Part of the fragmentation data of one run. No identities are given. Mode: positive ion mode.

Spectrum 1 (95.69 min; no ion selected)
strong (>30%): 496.6 717.7

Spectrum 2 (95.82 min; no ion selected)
strong (>30%): 805.1 989.7

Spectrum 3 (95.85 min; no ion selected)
strong (>30%): 531.6 1082.4

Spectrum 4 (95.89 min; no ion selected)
strong (>30%): 710.4

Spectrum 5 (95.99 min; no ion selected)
strong (>30%): 500.7 749.1

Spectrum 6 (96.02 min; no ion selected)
strong (>30%): 827.9 1082.9 1084.0 1109.8

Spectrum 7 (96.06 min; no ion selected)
strong (>30%): 450.5

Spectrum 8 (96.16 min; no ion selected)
strong (>30%): 473.2 476.1

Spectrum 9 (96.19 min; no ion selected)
strong (>30%): 1084.0

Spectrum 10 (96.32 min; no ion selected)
strong (>30%): 1057.5

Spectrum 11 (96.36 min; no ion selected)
strong (>30%): 704.4 1084.4

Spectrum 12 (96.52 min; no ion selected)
strong (>30%): 1083.4 1086.7

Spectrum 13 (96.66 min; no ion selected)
strong (>30%): 602.7 691.5 836.5

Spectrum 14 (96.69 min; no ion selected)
strong (>30%): 545.1 1067.6 1083.1

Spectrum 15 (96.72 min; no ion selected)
strong (>30%): 635.3

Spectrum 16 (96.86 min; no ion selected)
strong (>30%): 506.2

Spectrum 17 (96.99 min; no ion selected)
strong (>30%): 500.7 536.6

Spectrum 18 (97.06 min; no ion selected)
strong (>30%): 838.2

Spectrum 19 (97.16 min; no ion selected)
strong (>30%): 432.2 467.1 703.1 753.0 801.3

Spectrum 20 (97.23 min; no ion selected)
strong (>30%): 528.3 549.9

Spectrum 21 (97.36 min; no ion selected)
strong (>30%): 565.7 648.1 1091.2

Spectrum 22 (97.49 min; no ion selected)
strong (>30%): 679.3 688.7

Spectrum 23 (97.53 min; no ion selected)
strong (>30%): 1007.6

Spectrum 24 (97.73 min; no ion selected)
strong (>30%): 679.3 1029.8

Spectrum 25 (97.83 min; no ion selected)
strong (>30%): 438.0 451.8

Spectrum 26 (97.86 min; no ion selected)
strong (>30%): 1084.5

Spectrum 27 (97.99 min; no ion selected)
strong (>30%): 443.9 492.8 1054.3

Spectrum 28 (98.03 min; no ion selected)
strong (>30%): 455.2 1086.6

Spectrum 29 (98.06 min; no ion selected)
strong (>30%): 632.2 997.2

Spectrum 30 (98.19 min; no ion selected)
strong (>30%): 801.8

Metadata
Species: Mus musculus
Instrument: ABI Sciex 4000 QTrap
Preparation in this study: Bligh and Dyer lipid extraction from 50 µg cell protein with PC and PE internal standards; reversed-phase C18 ( Acquity BEH) LC on ABI Sciex 4000 QTrap with neutral loss, precursor ion scan and MRM.
Method: reversed phase, PE detection
Material: cultured mouse embryonic fibroblasts
Sample: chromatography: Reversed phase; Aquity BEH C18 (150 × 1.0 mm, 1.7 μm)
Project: Lipidomics study of the cells defective in peroxisome division
